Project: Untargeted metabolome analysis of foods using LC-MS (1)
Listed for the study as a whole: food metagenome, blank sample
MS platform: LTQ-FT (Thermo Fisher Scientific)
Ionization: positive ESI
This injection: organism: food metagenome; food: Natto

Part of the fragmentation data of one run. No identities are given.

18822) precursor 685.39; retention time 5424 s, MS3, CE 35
above 20% of base peak: 395.278	423.184	441.327	455.237	536.347	554.410	667.411. 5-20%: 245.247	326.064	328.120	342.282	360.357	396.276	436.875	459.232	508.222	526.344	649.380.

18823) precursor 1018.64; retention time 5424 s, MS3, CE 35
above 20% of base peak: 465.347	560.410	578.031	649.009	659.502	667.412	677.211	760.421	774.364	804.883	877.545	887.383	905.589	954.676	974.598	990.613	1000.365. 5-20%: 441.342.

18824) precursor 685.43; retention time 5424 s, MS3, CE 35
above 20% of base peak: 395.098	423.150	441.344	508.226	536.339	554.401	667.483. 5-20%: 227.127	327.937	342.222	360.284	455.275	459.635	509.316	526.456	568.319	572.381	639.461.

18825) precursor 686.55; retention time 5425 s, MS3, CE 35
above 20% of base peak: 226.783	329.456	395.165	396.247	423.418	439.359	441.319	442.327	456.294	460.410	508.167	526.321	555.476. 5-20%: 353.436	397.197	424.149	438.166	536.342.

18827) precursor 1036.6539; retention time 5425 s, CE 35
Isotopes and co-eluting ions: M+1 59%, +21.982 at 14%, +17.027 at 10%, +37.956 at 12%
above 20% of base peak: 677.279	685.494	905.522	1018.637. 5-20%: 441.307	465.218	554.401	578.347	659.290	667.458	792.374	877.573	887.332	1000.584	1017.897. below 5%: 352.205	596.350	808.666.

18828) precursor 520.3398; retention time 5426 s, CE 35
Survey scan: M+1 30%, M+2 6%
above 20% of base peak: 502.457. 5-20%: 184.004.

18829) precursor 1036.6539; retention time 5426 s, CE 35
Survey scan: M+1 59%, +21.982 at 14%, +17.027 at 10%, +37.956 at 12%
above 20% of base peak: 685.451	686.513	905.512	1018.544	1019.585. 5-20%: 352.331	441.256	465.147	554.363	578.315	596.409	659.336	667.436	677.343	678.461	792.436	877.478	906.482.

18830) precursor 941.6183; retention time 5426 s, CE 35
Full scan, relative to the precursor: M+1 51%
above 20% of base peak: 572.238	695.482. 5-20%: 438.184	521.672	564.437	596.079	596.720	654.221	861.402	890.023	923.706.

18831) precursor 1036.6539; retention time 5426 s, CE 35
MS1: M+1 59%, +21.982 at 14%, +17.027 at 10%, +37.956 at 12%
above 20% of base peak: 685.489	686.467	687.485	906.159	907.460	1019.493	1020.543. 5-20%: 442.360	465.302	579.326	668.376	669.551	671.550	677.180	678.410	679.413	879.538	1002.205.

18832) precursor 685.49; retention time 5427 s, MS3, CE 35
above 20% of base peak: 227.101	342.199	360.240	423.180	441.303	455.170	508.198	554.390	667.506. 5-20%: 326.276	328.402	395.014	459.076	526.391	536.376	568.409	639.437	649.482.

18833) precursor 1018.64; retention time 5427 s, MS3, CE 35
above 20% of base peak: 447.265	554.442	560.439	659.537	667.562	859.572	887.590	990.455	1000.388. 5-20%: 321.252	352.236	578.373	631.907	676.847	677.519	774.221	832.821	905.505.

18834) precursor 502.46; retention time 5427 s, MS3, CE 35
above 20% of base peak: 443.305.

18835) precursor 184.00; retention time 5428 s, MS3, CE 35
above 20% of base peak: 86.015	124.966. 5-20%: 59.976	166.108. below 5%: 70.767.

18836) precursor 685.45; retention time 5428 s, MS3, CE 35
above 20% of base peak: 342.278	394.488	395.223	423.168	441.348	455.237	459.338	507.967	536.232	554.390	667.429. 5-20%: 227.009	328.030	437.127	508.837	526.444	568.221	572.299.

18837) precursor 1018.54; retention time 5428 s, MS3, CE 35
above 20% of base peak: 532.394	554.277	560.440	659.150	667.601	774.495	776.700	804.578	887.480	905.499	1000.791. 5-20%: 352.435	455.631	631.605	790.287	792.452	869.960	990.957.

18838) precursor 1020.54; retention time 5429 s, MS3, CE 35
above 20% of base peak: 562.194	579.701	774.255	794.430	861.493	992.586	1002.596. 5-20%: 561.468	594.357.

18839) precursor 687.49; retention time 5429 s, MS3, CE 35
above 20% of base peak: 230.207	283.259	343.471	360.467	422.963	441.584	442.356	443.523	456.148	457.306	509.513	528.706	537.409	555.287	556.370. 5-20%: 424.054	604.888	650.765.

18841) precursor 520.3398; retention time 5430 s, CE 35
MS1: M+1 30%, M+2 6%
above 20% of base peak: 502.471. 5-20%: 184.064.

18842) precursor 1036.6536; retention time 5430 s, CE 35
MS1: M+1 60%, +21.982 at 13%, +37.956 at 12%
above 20% of base peak: 677.323	685.437	905.409	1018.530. 5-20%: 352.259	441.255	465.200	554.347	578.292	596.444	659.357	667.493	686.501	792.387	877.461	887.448	906.553	1019.543.

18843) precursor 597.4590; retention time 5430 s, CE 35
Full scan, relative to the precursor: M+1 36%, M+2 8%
above 20% of base peak: 426.232. 5-20%: 337.295	398.270. below 5%: 579.270.

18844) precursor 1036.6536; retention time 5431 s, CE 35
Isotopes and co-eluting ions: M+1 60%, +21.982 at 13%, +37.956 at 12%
above 20% of base peak: 685.445	686.452	687.510	907.475	1019.905	1020.625. 5-20%: 441.175	555.299	579.483	660.236	669.640	678.626	679.573	793.336	879.559	889.509	906.188	1010.759.

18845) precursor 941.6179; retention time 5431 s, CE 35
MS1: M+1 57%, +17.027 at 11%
above 20% of base peak: 572.401	695.398. 5-20%: 523.620	531.838	569.345	596.340	637.258	664.961	761.618	795.096	810.291	841.062	865.654	870.604	891.979	922.736	923.625. below 5%: 722.441.

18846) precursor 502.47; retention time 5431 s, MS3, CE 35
above 20% of base peak: 443.292.

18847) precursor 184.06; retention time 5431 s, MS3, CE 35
above 20% of base peak: 85.959	124.960	166.040. 5-20%: 60.112	104.055. below 5%: 84.325.

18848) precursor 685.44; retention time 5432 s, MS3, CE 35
above 20% of base peak: 395.100	423.151	441.217	459.276	508.277	554.281	667.432. 5-20%: 227.127	228.877	328.245	342.100	360.134	413.211	455.040	526.348	536.348	572.319	649.427.

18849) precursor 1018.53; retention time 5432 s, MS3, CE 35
above 20% of base peak: 352.354	419.163	447.278	645.032	659.412	667.596	676.508	774.491	790.417	792.437	877.263	887.266	905.575	931.655	984.048	990.671	1000.544. 5-20%: 560.331.

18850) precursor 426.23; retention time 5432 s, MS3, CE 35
above 20% of base peak: 398.345. 5-20%: 327.333.

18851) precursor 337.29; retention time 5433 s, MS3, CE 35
above 20% of base peak: 129.069	135.205	136.984	151.096	161.219	163.377	175.353	177.130	180.422	203.146	263.389	280.220	307.234	319.524.

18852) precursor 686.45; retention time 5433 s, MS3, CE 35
above 20% of base peak: 227.282	441.307	442.395	459.453	460.205	527.292	537.098	555.233	668.492. 5-20%: 324.492	328.199	396.284	424.130	456.417	508.316	523.375	573.444	650.389.

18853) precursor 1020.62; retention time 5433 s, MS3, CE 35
above 20% of base peak: 520.868	659.415	668.715	677.668	679.383	793.309	849.758	960.913	1002.750. 5-20%: 469.425	537.528	549.859	586.130	646.689	653.473	660.611	685.869	889.474.

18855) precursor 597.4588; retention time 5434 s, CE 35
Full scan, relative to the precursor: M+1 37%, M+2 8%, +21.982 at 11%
above 20% of base peak: 426.216. 5-20%: 337.379	398.295. below 5%: 579.143.

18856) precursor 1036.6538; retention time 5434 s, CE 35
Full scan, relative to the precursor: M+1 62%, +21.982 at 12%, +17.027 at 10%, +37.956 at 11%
above 20% of base peak: 578.432	685.539	686.460	687.427	906.304	907.465	1019.592	1020.616. 5-20%: 442.409	465.111	579.498	660.423	668.541	677.594	678.428	679.574	793.630	879.522.

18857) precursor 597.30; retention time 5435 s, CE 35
above 20% of base peak: 426.306. 5-20%: 337.358	398.337.

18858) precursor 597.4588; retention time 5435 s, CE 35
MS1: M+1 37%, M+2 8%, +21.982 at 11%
above 20% of base peak: 426.239	427.215. below 5%: 398.278.

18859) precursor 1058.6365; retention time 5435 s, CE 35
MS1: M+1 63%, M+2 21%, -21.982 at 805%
above 20% of base peak: 707.506	814.575	945.579. 5-20%: 463.291	594.451	671.697	720.539	742.699	986.698	1030.641	1040.621. below 5%: 721.449	904.676.

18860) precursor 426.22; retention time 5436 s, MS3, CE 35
above 20% of base peak: 398.337. 5-20%: 327.262.

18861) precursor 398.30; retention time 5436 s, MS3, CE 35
above 20% of base peak: 327.329. 5-20%: 301.422	380.300.

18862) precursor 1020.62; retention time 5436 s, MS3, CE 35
above 20% of base peak: 580.279	596.599	660.905	667.223	668.446	676.703	679.137	685.237	693.583	775.373	776.465	791.637	861.309	871.417	889.569	891.971	907.411	1002.428.

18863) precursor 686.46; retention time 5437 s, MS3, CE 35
above 20% of base peak: 269.293	328.225	341.992	370.670	396.510	409.891	410.560	423.567	441.452	442.298	453.580	456.183	460.117	492.344	537.445	551.529	555.441	666.593.

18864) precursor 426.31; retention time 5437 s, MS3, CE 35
above 20% of base peak: 398.254. 5-20%: 327.327.

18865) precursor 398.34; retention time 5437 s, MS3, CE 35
above 20% of base peak: 327.210. 5-20%: 301.318. below 5%: 380.483.

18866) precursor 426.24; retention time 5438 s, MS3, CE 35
above 20% of base peak: 398.257. 5-20%: 327.303.

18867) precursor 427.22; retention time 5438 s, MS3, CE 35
above 20% of base peak: 398.321	399.372. 5-20%: 327.316	328.397.

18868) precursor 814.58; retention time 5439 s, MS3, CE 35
above 20% of base peak: 463.356	742.666. 5-20%: 391.497	653.384	699.520	716.650. below 5%: 618.640	726.433.

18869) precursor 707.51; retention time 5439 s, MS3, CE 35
above 20% of base peak: 463.325	594.538. 5-20%: 391.383	481.547. below 5%: 576.366.

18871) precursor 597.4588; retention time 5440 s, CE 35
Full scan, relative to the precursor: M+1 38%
above 20% of base peak: 426.224. 5-20%: 337.311	398.242. below 5%: 579.305.

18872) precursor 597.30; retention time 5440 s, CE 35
above 20% of base peak: 426.221. 5-20%: 337.399	398.281. below 5%: 579.058.

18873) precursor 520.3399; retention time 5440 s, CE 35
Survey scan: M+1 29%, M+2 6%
above 20% of base peak: 502.436	503.504. 5-20%: 184.036.

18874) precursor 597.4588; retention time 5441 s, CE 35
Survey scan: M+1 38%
above 20% of base peak: 426.284	427.306. below 5%: 398.278.

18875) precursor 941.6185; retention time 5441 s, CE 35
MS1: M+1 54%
above 20% of base peak: 597.389	656.324	695.460	696.505	821.533	837.551. 5-20%: 474.052	506.651	555.480	743.101	811.410	836.789	842.062	886.250. below 5%: 573.593.

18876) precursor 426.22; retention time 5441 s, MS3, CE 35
above 20% of base peak: 398.222. 5-20%: 327.279.

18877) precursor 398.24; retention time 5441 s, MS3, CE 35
above 20% of base peak: 327.334. 5-20%: 301.354	380.363.

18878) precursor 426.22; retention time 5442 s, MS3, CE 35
above 20% of base peak: 398.332. 5-20%: 327.202.

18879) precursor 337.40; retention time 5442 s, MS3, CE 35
above 20% of base peak: 107.194	122.999	133.122	136.654	163.285	174.983	188.891	193.352	233.377	245.487	263.174. 5-20%: 104.863	108.942	135.028	161.347	177.067	179.215	209.321.

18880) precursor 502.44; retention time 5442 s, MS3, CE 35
above 20% of base peak: 443.319	444.409. below 5%: 307.444.

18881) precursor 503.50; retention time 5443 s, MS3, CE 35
above 20% of base peak: 444.372. 5-20%: 443.359.

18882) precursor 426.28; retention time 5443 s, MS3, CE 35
above 20% of base peak: 398.262. 5-20%: 327.297.

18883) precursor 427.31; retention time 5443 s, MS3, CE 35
above 20% of base peak: 399.324. 5-20%: 398.315. below 5%: 327.539.

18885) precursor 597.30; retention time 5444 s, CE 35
above 20% of base peak: 426.234. 5-20%: 337.332	398.355.

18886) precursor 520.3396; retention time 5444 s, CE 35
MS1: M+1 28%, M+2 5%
above 20% of base peak: 184.085	502.441	503.513.

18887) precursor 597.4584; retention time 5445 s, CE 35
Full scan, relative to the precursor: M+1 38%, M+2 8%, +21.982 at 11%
above 20% of base peak: 426.255	427.338. 5-20%: 398.267.

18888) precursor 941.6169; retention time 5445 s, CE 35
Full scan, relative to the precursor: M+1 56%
above 20% of base peak: 575.114	622.402	651.249	677.402	695.274	696.837	708.165	853.420. 5-20%: 438.902.

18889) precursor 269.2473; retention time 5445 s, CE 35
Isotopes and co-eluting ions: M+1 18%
above 20% of base peak: 233.189	251.165. 5-20%: 171.097	185.003	199.124. below 5%: 157.028	213.078.

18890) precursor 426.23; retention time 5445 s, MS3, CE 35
above 20% of base peak: 398.329. 5-20%: 327.292.

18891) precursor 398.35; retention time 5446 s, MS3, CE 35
above 20% of base peak: 301.291	327.340.

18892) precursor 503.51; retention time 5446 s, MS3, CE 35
above 20% of base peak: 443.534	444.407. 5-20%: 162.869. below 5%: 264.240.

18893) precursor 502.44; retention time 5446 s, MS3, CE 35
above 20% of base peak: 443.294	444.396.

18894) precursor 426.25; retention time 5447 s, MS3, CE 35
above 20% of base peak: 398.266. 5-20%: 327.286.

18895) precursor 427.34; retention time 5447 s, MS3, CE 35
above 20% of base peak: 399.262.

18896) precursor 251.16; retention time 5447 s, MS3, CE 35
above 20% of base peak: 233.284. 5-20%: 149.072	163.180. below 5%: 135.018.

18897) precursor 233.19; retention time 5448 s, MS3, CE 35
above 20% of base peak: 94.870	121.136	123.046	135.118	137.063	149.186	163.135	177.111	191.151. 5-20%: 96.901	108.985	151.230	204.883	215.197. below 5%: 107.159.

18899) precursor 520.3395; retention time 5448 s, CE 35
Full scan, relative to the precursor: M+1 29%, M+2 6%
above 20% of base peak: 183.962	502.419	503.530.

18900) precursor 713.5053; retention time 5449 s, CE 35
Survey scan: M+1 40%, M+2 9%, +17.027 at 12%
above 20% of base peak: 344.095	596.424	695.348. 5-20%: 227.119	290.724	376.225	483.336	523.419	524.636	551.231	575.871	598.414	642.729. below 5%: 492.185	597.058	668.874.

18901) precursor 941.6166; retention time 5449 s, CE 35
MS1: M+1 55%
above 20% of base peak: 353.815	398.292	572.506	596.483	597.342	695.727	696.558	708.357	722.231	783.987	810.298	861.702	870.362	915.711	924.765. 5-20%: 488.723	573.227	660.163.
